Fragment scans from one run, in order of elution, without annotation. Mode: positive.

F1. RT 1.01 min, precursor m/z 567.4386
#ProductMz	INTENSITY [%]
567.4390	100
264.2661	6
208.2053	3
550.5159	3
250.2527	2
252.2699	2
265.2718	2
268.2606	2
520.4647	2
519.4723	2

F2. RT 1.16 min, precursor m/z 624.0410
#ProductMz	INTENSITY [%]
622.0272	100
540.0064	13
475.9969	6
477.9875	6
393.9698	6
331.9514	3
541.0132	3
287.9486	3
289.9408	3
329.9582	3

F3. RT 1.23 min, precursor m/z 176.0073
#ProductMz	INTENSITY [%]
116.0048	100
146.0068	33
125.0111	14
107.0012	13
97.9957	10
118.0005	9
147.0085	8
117.0049	5

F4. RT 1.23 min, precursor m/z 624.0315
#ProductMz	INTENSITY [%]
622.0287	100
540.0059	16
455.9855	11
413.9741	9
475.9950	9
393.9677	8
477.9915	6
558.0167	5
351.9616	4
290.9280	4

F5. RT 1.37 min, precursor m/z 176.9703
#ProductMz	INTENSITY [%]
116.0050	100
146.0056	38
101.0025	32
137.0005	21
97.9939	14
125.0103	14
106.9993	12
117.0068	11
120.0020	11
107.9943	10

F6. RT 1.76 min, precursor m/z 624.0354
#ProductMz	INTENSITY [%]
622.0270	100
540.0060	13
477.9839	8
413.9778	7
331.9528	7
624.0270	7
415.9722	6
291.9353	5
455.9857	5
475.9925	4

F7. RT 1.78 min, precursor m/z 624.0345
#ProductMz	INTENSITY [%]
622.0288	100
540.0081	13
475.9863	7
393.9703	7
558.0138	6
477.9880	6
622.1194	5
413.9781	5
331.9524	4
455.9844	4

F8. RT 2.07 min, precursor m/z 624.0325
#ProductMz	INTENSITY [%]
622.0292	100
540.0092	15
331.9512	9
393.9694	8
477.9915	7
415.9694	7
455.9871	7
475.9963	5
413.9669	5
558.0167	5

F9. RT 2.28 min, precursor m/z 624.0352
#ProductMz	INTENSITY [%]
622.0285	100
477.9871	11
540.0090	11
393.9678	8
455.9903	7
558.0120	6
413.9745	6
475.9881	6
331.9509	5
622.1191	5

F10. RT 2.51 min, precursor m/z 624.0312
#ProductMz	INTENSITY [%]
622.0302	100
477.9928	12
475.9923	11
393.9703	11
540.0082	10
415.9728	8
455.9843	7
289.9431	5
331.9521	5
287.9451	5

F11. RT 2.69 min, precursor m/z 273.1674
#ProductMz	INTENSITY [%]
273.1667	100
271.1474	10
197.1126	4
105.0690	4
139.0811	4
133.0990	4
269.9625	4
95.0892	3
230.1489	3
195.1106	2

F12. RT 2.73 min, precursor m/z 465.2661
#ProductMz	INTENSITY [%]
465.2666	100
95.0875	6
463.1983	6

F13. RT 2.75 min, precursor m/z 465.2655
#ProductMz	INTENSITY [%]
465.2659	100
463.2533	16
309.1825	8
227.1081	5
463.2205	5
185.1109	5
121.0625	4
130.0742	4

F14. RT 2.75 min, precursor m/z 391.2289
#ProductMz	INTENSITY [%]
391.2295	100
389.2125	10
149.0216	7
277.1461	6
217.0526	6
185.1179	6
167.0339	5
376.1892	4

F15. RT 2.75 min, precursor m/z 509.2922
#ProductMz	INTENSITY [%]
509.2912	100
507.2715	17
185.1120	5
281.1864	4
265.1584	4

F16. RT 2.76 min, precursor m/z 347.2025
#ProductMz	INTENSITY [%]
185.1145	100
345.2167	20
347.2043	13
186.1181	4
187.1196	4

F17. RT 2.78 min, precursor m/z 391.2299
#ProductMz	INTENSITY [%]
391.2281	100
389.2097	24
149.0230	21
97.0310	12
167.0349	9
172.0768	7
140.0502	6
208.0671	6
165.0961	6

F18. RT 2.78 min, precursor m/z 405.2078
#ProductMz	INTENSITY [%]
185.1150	100
405.2092	46
186.1195	14
249.1185	7
195.1183	6
259.1157	6
390.2100	6
241.0684	6
281.0927	5
403.2071	5

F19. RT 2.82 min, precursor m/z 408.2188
#ProductMz	INTENSITY [%]
408.2194	100
224.1094	35
392.2235	23
390.2108	19
406.2019	16
374.2086	15
405.2485	14
372.1950	12
391.2144	12
202.0842	10

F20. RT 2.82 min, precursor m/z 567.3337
#ProductMz	INTENSITY [%]
567.3334	100
565.3152	32
297.1313	9
310.1758	9
269.1507	8
253.1074	8
249.1142	6
361.1833	6
244.0830	6
257.0978	6

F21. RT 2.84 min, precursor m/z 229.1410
#ProductMz	INTENSITY [%]
229.1388	100
144.0804	25
172.0769	12
117.0685	11
150.0936	9
210.1529	8
171.0791	8
199.1832	7
106.0761	7
185.1270	7

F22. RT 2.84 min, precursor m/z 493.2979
#ProductMz	INTENSITY [%]
493.2978	100
491.2804	11
181.0829	9
239.1501	6
253.1001	6
189.1239	6
491.2323	4
444.2353	4
211.0974	4

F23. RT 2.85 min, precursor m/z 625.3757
#ProductMz	INTENSITY [%]
625.3752	100
622.0312	42
623.0254	11
540.0072	6
623.3646	6
254.9250	5
341.1782	4
477.9899	4
415.9685	4
323.1340	4

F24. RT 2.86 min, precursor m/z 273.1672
#ProductMz	INTENSITY [%]
273.1677	100
195.0931	8
203.1485	6
105.0687	5
199.1133	4
171.1192	4
213.1413	4
271.1547	4
253.1348	4
133.1060	4

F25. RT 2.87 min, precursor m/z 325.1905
#ProductMz	INTENSITY [%]
325.1897	100
282.1405	14
323.1469	13
268.1351	12
173.0972	11
309.2163	9
237.1090	9
239.1048	8
176.0713	7
270.1509	7

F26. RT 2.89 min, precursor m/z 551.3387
#ProductMz	INTENSITY [%]
551.3394	100
549.3143	17
549.2607	9
269.1354	8
257.1207	7
265.1042	5

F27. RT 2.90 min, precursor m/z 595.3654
#ProductMz	INTENSITY [%]
595.3653	100
593.3437	12
321.1304	7
351.2163	6
299.0995	6
270.0982	4
269.1369	4
424.2046	4

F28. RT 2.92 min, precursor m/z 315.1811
#ProductMz	INTENSITY [%]
149.0592	100
105.0335	20
150.0655	18
315.1824	11
313.1730	9
299.1479	9
171.0855	8
298.1690	6
97.0632	6
157.1049	6

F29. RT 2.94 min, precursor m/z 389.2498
#ProductMz	INTENSITY [%]
389.2501	100
387.2324	31
374.2175	23
342.1838	22
152.0491	17
360.1975	13
99.0254	11
149.0230	11
166.0663	10
162.0590	8

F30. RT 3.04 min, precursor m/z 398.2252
#ProductMz	INTENSITY [%]
223.0961	100
168.0773	93
379.2107	46
347.1849	34
153.0541	30
380.2137	23
163.0756	20
398.2260	19
197.0803	17
348.1923	13

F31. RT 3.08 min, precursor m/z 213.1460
#ProductMz	INTENSITY [%]
213.1455	100
211.0741	13
165.0732	10
193.0642	9
154.1214	9
183.1403	9
137.0582	8
205.0887	8
194.0680	7
153.0660	6

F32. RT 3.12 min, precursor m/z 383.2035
#ProductMz	INTENSITY [%]
383.2034	100
381.2246	13
188.0539	12
381.1873	12
305.1757	11
363.2119	10
138.0909	9
119.0846	8
205.0831	8
265.1434	8

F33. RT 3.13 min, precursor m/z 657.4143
#ProductMz	INTENSITY [%]
340.2580	100
453.3426	57
454.3469	27
341.2610	18
185.1639	18
100.1121	13
213.1588	12
210.1507	8
439.3313	8
342.2708	8

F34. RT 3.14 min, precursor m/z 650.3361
#ProductMz	INTENSITY [%]
285.1794	100
200.1275	64
650.3361	60
446.2657	58
214.1444	29
299.1948	28
279.1682	28
134.0967	27
168.1025	21
447.2676	20

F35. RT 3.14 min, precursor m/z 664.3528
#ProductMz	INTENSITY [%]
299.1964	100
214.1440	47
664.3530	40
460.2801	39
271.1996	21
300.1991	19
168.1022	14
461.2850	13
186.1125	11
216.1013	10

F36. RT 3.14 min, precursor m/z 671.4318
#ProductMz	INTENSITY [%]
354.2752	100
467.3593	63
100.1123	33
355.2772	18
468.3616	18
227.1750	18
199.1792	7
210.1488	6
101.1153	4
356.2823	4

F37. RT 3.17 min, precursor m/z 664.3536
#ProductMz	INTENSITY [%]
299.1967	100
214.1439	61
664.3544	46
460.2809	43
271.2014	17
186.1127	16
168.1013	15
300.1995	15
461.2834	11
293.1846	9

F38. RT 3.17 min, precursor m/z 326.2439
#ProductMz	INTENSITY [%]
188.0526	100
134.0968	65
326.2433	59
186.1117	40
213.1643	29
173.0272	24
219.0951	23
196.1337	20
114.0902	15
189.0574	11

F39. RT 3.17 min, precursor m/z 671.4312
#ProductMz	INTENSITY [%]
354.2740	100
467.3588	67
100.1122	33
468.3613	27
227.1744	26
355.2787	23
453.3424	14
210.1479	10
199.1788	9
340.2615	7

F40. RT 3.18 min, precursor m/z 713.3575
#ProductMz	INTENSITY [%]
710.3253	100
646.3276	94
645.3243	86
649.3576	63
713.3555	45
711.3239	39
647.3314	36
423.2287	36
165.0904	35
234.1477	29

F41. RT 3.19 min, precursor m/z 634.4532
#ProductMz	INTENSITY [%]
100.1122	100
368.2908	59
241.1901	53
634.4525	51
369.2924	14
242.1929	11
101.1166	6
533.2734	4
210.1477	4
328.1868	4

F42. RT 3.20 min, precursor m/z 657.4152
#ProductMz	INTENSITY [%]
326.2438	100
439.3273	53
100.1123	24
171.1488	19
327.2465	18
199.1443	10
440.3318	9
210.1485	9
185.1646	8
196.1338	8

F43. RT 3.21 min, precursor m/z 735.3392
#ProductMz	INTENSITY [%]
671.3403	100
672.3445	43
735.3396	40
673.3464	10
714.3532	6
674.3438	5
733.5074	5

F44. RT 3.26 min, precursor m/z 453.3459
#ProductMz	INTENSITY [%]
453.3432	100
210.1488	32
340.2595	28
275.1613	25
364.2871	18
100.1130	18
451.2103	15
276.1672	11
387.2129	9
147.1153	9

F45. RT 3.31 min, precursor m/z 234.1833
#ProductMz	INTENSITY [%]
158.1550	100
219.0992	27
105.0327	15
217.1590	11
159.1581	11
102.0913	10
172.0950	6
219.1842	5

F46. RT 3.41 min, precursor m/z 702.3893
#ProductMz	INTENSITY [%]
702.3906	100
100.1125	23
418.2165	14
130.0847	11
233.0744	11
446.2138	11
318.1654	10
400.2039	9
248.1663	6
271.1225	6

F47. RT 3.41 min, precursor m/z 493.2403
#ProductMz	INTENSITY [%]
493.2408	100
265.1055	15
473.2464	10
491.2614	6
474.2491	6
328.1357	6
141.0525	4
266.1107	4
178.0690	3
208.0785	3

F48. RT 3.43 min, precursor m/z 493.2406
#ProductMz	INTENSITY [%]
493.2398	100
473.2440	16
265.1048	5
234.1823	5
206.0605	5
409.2244	5
178.0726	5
362.2964	5
491.2599	4
100.1092	4

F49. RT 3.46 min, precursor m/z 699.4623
#ProductMz	INTENSITY [%]
368.2909	100
481.3739	42
100.1115	35
354.2751	33
369.2924	16
482.3760	15
241.1892	12
355.2754	8
101.1132	6
213.1974	6

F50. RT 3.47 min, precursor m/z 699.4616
#ProductMz	INTENSITY [%]
100.1124	100
368.2902	98
354.2732	74
481.3733	71
369.2947	42
227.1758	27
355.2762	22
482.3753	21
241.1915	16
213.1972	14

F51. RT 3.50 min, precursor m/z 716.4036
#ProductMz	INTENSITY [%]
716.4050	100
114.1274	49
209.1272	13
233.0772	9
130.0859	8
234.1484	8
165.0912	7
649.3608	7
115.1284	6
400.2053	6

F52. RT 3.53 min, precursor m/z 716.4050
#ProductMz	INTENSITY [%]
716.4029	100
114.1277	48
344.1465	16
400.2040	9
165.0912	9
262.1436	8
115.1293	8
160.1272	8
700.3556	6
209.1299	6

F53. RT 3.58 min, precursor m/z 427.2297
#ProductMz	INTENSITY [%]
395.2039	100
427.2302	59
396.2070	28
326.1522	13
326.6544	5
224.0965	5
206.0826	4
297.1204	3

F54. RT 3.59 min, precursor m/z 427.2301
#ProductMz	INTENSITY [%]
395.2034	100
427.2305	51
396.2059	17
397.2090	7

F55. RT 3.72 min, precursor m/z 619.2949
#ProductMz	INTENSITY [%]
415.2234	100
134.0966	83
540.0076	26
416.2253	25
477.9881	18
331.9526	15
455.9918	15
236.1255	15
183.1024	15
417.2177	14

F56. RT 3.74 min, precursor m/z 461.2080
#ProductMz	INTENSITY [%]
461.2080	100
332.2181	7
220.0052	7
163.0387	4
417.2191	4
175.0173	4
168.0831	3

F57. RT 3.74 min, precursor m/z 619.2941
#ProductMz	INTENSITY [%]
415.2236	100
134.0963	69
416.2243	26
183.1016	17
540.0051	17
165.0901	17
366.1636	16
475.9972	15
558.0166	13
205.0800	12

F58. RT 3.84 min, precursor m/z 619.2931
#ProductMz	INTENSITY [%]
134.0963	100
415.2196	85
617.3308	74
540.0073	52
416.2260	52
166.0923	44
413.9812	43
475.9947	43
477.9899	41
457.9860	38

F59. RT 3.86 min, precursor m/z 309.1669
#ProductMz	INTENSITY [%]
309.1667	100
147.1155	9
214.9841	6
149.1308	5
183.0754	5
307.1477	4
235.1681	3

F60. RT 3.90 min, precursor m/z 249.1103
#ProductMz	INTENSITY [%]
249.1090	100
249.2271	2

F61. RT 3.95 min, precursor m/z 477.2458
#ProductMz	INTENSITY [%]
477.2458	100
249.1090	16
249.1441	13
475.2672	13
250.1496	8
393.2272	6
261.1309	5
262.1299	5
375.1790	4
329.2179	3

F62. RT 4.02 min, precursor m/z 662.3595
#ProductMz	INTENSITY [%]
662.3600	100
437.1986	12
426.2351	10
134.0970	9
269.1402	8
438.1902	7
497.2697	7
290.1522	7
580.3098	6
334.1701	6

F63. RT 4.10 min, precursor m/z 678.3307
#ProductMz	INTENSITY [%]
313.1754	100
474.2591	87
314.1776	34
475.2626	30
128.0704	29
100.0765	21
228.1236	20
216.1008	12
476.2665	10
285.1804	8

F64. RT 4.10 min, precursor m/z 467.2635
#ProductMz	INTENSITY [%]
277.1791	100
467.2633	75
137.0599	40
435.2379	39
141.0545	38
278.1831	31
295.1909	9
436.2445	9
111.0417	7
231.1760	6

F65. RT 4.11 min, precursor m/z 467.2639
#ProductMz	INTENSITY [%]
277.1798	100
467.2615	60
141.0541	32
137.0600	27
435.2365	26
278.1803	15
295.1886	11
436.2419	7
249.1832	4
138.0603	4

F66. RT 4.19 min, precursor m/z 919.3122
#ProductMz	INTENSITY [%]
114.1280	100
919.3156	58
115.1329	9
884.3505	9
525.0895	8
511.2839	7
167.0366	6

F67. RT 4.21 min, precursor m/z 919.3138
#ProductMz	INTENSITY [%]
114.1280	100
919.3128	45
115.1312	20
184.0442	11
166.0307	10
281.2241	8
885.3397	8
883.3378	5
563.0576	5
715.3314	4

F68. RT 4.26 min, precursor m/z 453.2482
#ProductMz	INTENSITY [%]
277.1800	100
137.0600	73
435.2363	61
436.2427	21
278.1830	17
141.0538	13
111.0437	11
138.0635	9
295.1868	9
437.2419	9

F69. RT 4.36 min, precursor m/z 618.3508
#ProductMz	INTENSITY [%]
618.3497	100
540.0097	78
475.9868	62
477.9849	62
616.3093	45
413.9763	44
289.9378	42
267.9400	38
331.9462	36
476.0314	36

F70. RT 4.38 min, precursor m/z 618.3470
#ProductMz	INTENSITY [%]
455.9916	100
540.0073	86
618.3431	79
327.2565	76
295.2296	62
333.9468	56
331.9512	55
287.9507	53
475.9972	53
558.0164	45

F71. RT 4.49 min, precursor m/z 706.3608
#ProductMz	INTENSITY [%]
341.2058	100
502.2915	54
142.0859	53
256.1537	29
342.2105	19
503.2915	14
114.0928	13
128.1065	12
706.3560	12
156.1022	11

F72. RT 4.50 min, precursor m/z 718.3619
#ProductMz	INTENSITY [%]
186.1121	100
514.2903	22
718.3670	15
168.1024	13
187.1153	11
715.3295	8
716.3348	6
515.2916	6
140.1067	5
216.1018	4

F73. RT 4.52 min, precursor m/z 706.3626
#ProductMz	INTENSITY [%]
341.2071	100
142.0860	60
502.2912	55
256.1537	33
342.2094	16
503.2934	16
114.0912	14
216.1005	10
128.1067	7
706.3660	6

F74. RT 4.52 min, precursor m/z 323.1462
#ProductMz	INTENSITY [%]
323.1446	100
279.1933	12
191.1087	9
251.1281	9
293.1779	8
191.1393	7
109.1030	6
159.1190	6
109.0630	6
186.9324	6

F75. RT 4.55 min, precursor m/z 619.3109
#ProductMz	INTENSITY [%]
619.3051	100
539.9999	97
455.9862	27
477.9887	27
393.9751	26
411.9846	23
558.0177	18
349.9652	17
331.9650	17
491.2593	16

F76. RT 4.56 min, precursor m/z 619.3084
#ProductMz	INTENSITY [%]
619.3078	100
540.0051	56
327.2542	34
393.9692	29
477.9876	29
558.0153	27
373.9594	21
395.9744	20
247.9332	19
475.9915	19

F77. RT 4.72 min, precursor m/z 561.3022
#ProductMz	INTENSITY [%]
561.3014	100
251.1273	14
172.0978	8
472.0222	8
254.0963	7
149.0965	6

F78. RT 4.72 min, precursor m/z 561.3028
#ProductMz	INTENSITY [%]
561.3041	100
331.1873	7
329.2023	6
251.1249	5
559.3160	5
189.0446	5
200.1254	5
254.0965	5

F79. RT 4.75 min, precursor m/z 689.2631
#ProductMz	INTENSITY [%]
327.1909	100
142.0858	82
488.2732	79
242.1377	68
689.2617	38
114.0908	26
489.2795	18
168.1002	14
328.1939	12
216.1014	10

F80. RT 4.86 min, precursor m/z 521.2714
#ProductMz	INTENSITY [%]
521.2728	100
392.1858	16
131.0501	15
437.2456	10
505.2705	10
475.2369	8
506.2730	8
217.0703	6
476.2284	5
253.0705	3

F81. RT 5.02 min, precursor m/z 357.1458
#ProductMz	INTENSITY [%]
357.1495	100
140.0510	58
114.0383	54
328.2126	51
152.0515	50
166.0699	49
148.1111	39
97.0102	36
119.0831	31
229.1225	28

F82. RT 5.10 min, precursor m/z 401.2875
#ProductMz	INTENSITY [%]
401.2863	100
296.2938	58
297.2958	21
399.3578	4
341.1943	4

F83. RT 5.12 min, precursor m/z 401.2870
#ProductMz	INTENSITY [%]
401.2870	100
296.2943	41
297.2963	9
399.3615	6
399.2670	4
283.1943	3

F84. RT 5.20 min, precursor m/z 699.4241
#ProductMz	INTENSITY [%]
368.2535	100
481.3385	55
142.0862	42
369.2567	23
100.1117	20
482.3426	13
143.0903	10
483.3401	8
332.1779	7
241.1513	5

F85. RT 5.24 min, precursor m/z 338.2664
#ProductMz	INTENSITY [%]
338.2660	100
323.1842	5

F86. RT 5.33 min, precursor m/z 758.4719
#ProductMz	INTENSITY [%]
758.4731	100
756.4351	15
724.4216	8
133.0833	7
216.0978	5

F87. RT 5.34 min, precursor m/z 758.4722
#ProductMz	INTENSITY [%]
758.4742	100
756.4378	15
755.5230	9
755.4322	8
724.4128	7
754.5185	6

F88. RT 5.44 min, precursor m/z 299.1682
#ProductMz	INTENSITY [%]
299.1681	100
189.0407	12
233.0712	11
258.2513	7
207.0548	7
277.0969	7
257.2588	6
251.0823	6
145.0205	5
180.9823	5

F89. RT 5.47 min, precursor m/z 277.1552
#ProductMz	INTENSITY [%]
277.1552	100
207.0531	23
233.0697	20
189.0420	14
163.0268	13
145.0148	12
234.0718	10
149.0209	10
161.0962	9
148.0451	8

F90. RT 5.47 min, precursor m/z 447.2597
#ProductMz	INTENSITY [%]
315.1767	100
427.2963	36
171.0613	29
316.1821	27
215.0894	22
445.3179	21
428.3155	20
133.1028	19

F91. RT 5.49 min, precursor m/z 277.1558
#ProductMz	INTENSITY [%]
277.1558	100
203.1061	29
165.0531	21
161.0952	16
161.0636	13
221.1165	12
233.0694	11
189.0402	10
179.1065	7
207.0534	6

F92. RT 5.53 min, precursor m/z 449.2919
#ProductMz	INTENSITY [%]
449.2918	100
337.1635	6
199.0943	4
127.0367	4
171.0626	3
156.0758	3
215.0894	2
111.0417	2
186.0859	2
377.1925	1

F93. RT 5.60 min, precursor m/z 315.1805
#ProductMz	INTENSITY [%]
106.0871	100
121.0636	89
113.0567	86
149.0601	52
184.1077	50
313.2217	49

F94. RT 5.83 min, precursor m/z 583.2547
#ProductMz	INTENSITY [%]
581.3635	100
583.2549	43
539.2651	28
540.2687	17
352.2136	9
254.0954	8
494.2583	8
495.2724	7
421.2365	7
503.2404	7

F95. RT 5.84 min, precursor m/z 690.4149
#ProductMz	INTENSITY [%]
361.2360	100
175.0950	33
362.2380	30
396.2371	29
143.0672	23
516.3265	21
222.1477	21
346.2339	21
328.2250	20
520.3231	17

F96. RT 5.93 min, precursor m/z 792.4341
#ProductMz	INTENSITY [%]
792.4333	100
581.3067	10
550.2833	8
582.3106	7
549.2833	5
315.1052	4

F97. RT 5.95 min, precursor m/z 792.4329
#ProductMz	INTENSITY [%]
792.4353	100
581.3113	8
581.3879	8
289.1807	8
221.1897	7
340.2058	7
399.2036	6
257.0798	5
549.2862	5
361.2270	5

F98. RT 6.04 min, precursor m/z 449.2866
#ProductMz	INTENSITY [%]
449.2853	100
373.2489	14
109.1000	7
156.1729	5

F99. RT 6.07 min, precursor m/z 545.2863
#ProductMz	INTENSITY [%]
545.2857	100
543.2868	12
127.0394	7
186.1115	7
349.1570	6
301.1414	6
421.2578	5
156.0400	4
405.7249	4
525.3268	4

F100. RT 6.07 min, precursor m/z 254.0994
#ProductMz	INTENSITY [%]
127.0384	100
99.0444	45
183.1017	23
172.0942	11
173.0986	9
254.0979	8
173.1288	7
213.0387	5
181.0872	5

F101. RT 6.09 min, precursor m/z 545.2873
#ProductMz	INTENSITY [%]
545.2858	100
268.1145	13
127.0366	10
149.0198	8
543.2737	8
301.1444	6
405.2200	6
270.1173	6
158.9923	5
199.0966	5

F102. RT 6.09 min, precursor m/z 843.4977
#ProductMz	INTENSITY [%]
843.4974	100
772.4791	4
483.2596	4
541.2493	4
301.1899	4
841.4727	4
840.4553	3
721.3873	3
840.5322	3
773.4631	3

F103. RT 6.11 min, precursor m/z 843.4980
#ProductMz	INTENSITY [%]
843.4977	100
209.1183	7
721.3870	5
841.4731	5
772.4641	4
596.3359	3
726.4656	2
483.2621	2
773.4634	2
543.2946	2

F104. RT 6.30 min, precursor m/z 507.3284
#ProductMz	INTENSITY [%]
507.3283	100
421.2175	10
155.0670	10
331.2895	8
283.1648	8
127.0383	6
381.1814	6
259.1134	6
486.2835	5
313.2093	5

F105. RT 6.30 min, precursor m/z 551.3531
#ProductMz	INTENSITY [%]
551.3541	100
549.3010	11
301.1376	8
465.2509	7
279.1605	6
115.0767	5
183.0985	5
491.1704	4
247.1013	4
548.3990	4

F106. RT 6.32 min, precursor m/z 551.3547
#ProductMz	INTENSITY [%]
551.3556	100
549.3047	35
465.2449	7
395.2082	6
381.1867	6
549.3922	5
301.1425	5
246.1050	4

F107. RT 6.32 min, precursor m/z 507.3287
#ProductMz	INTENSITY [%]
507.3301	100
421.2185	12
228.2360	6
185.1338	6
351.2518	6
331.2750	5
287.1472	5
505.2889	5
279.1824	5
505.3194	4

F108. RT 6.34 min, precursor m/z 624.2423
#ProductMz	INTENSITY [%]
497.1351	100
212.0316	65
357.1056	63
624.2419	49
311.1002	45
451.1298	32
498.1372	25
352.0617	23
172.0791	21
195.0047	18

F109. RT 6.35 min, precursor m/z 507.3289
#ProductMz	INTENSITY [%]
507.3280	100
421.2155	5
155.0665	5
215.0890	4
331.1059	3
505.3059	3
142.0591	3
381.1891	3
171.0589	3

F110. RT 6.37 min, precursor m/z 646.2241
#ProductMz	INTENSITY [%]
502.1624	100
646.2238	74
503.1664	26
546.1530	22
504.1608	16
363.0699	10
547.1558	10
548.1542	8
505.1569	7
545.1678	6

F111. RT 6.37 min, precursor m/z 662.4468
#ProductMz	INTENSITY [%]
662.4481	100
233.1887	11
277.2175	11
147.0816	10
659.5022	9
121.0672	8
323.2056	7
660.4337	6
660.5136	6
559.3845	5

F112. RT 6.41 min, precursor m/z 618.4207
#ProductMz	INTENSITY [%]
618.4208	100
497.1363	39
233.1891	34
451.1285	33
357.1043	28
540.0074	24
212.0305	21
311.0994	20
195.0036	19
477.9865	15

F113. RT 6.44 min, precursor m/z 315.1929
#ProductMz	INTENSITY [%]
315.1927	100
313.2127	23
149.1307	4
255.2154	3

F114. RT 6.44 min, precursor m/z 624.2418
#ProductMz	INTENSITY [%]
497.1339	100
357.1048	49
622.0312	45
212.0304	44
624.2407	41
451.1284	33
311.0989	33
498.1379	27
172.0791	25
479.1233	23

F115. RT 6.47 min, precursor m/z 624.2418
#ProductMz	INTENSITY [%]
497.1344	100
622.0291	73
357.1047	72
624.2402	54
212.0312	49
311.0993	38
451.1287	33
172.0780	26
352.0613	22
498.1362	20

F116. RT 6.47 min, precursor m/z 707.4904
#ProductMz	INTENSITY [%]
707.4919	100
233.1909	8
431.2019	8
141.0575	6
157.1075	6
413.2599	6
511.3337	6
255.0829	5

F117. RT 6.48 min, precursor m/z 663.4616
#ProductMz	INTENSITY [%]
663.4629	100
255.0844	14
413.2676	8
360.2393	8
361.2362	8
131.0698	6
298.1662	5
233.1962	5
308.2242	5
387.2446	4

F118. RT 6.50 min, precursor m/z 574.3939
#ProductMz	INTENSITY [%]
574.3943	100
317.1714	13
121.0658	11
471.3314	11
277.0670	11
165.0907	10
233.1893	10
359.2069	8
318.1774	6
556.4354	5

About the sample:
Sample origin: Cyanobacteria
Mass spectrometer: maXis
Study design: A library of fractions from cyanobacterial collections was profiled by LC-MS/MS for natural product discovery on plates 32, 33 and 34. Runs are fractions of different collections plus solvent blanks; no experimental groups are compared.
Study: Cyanobacteria Plate 32 33 34
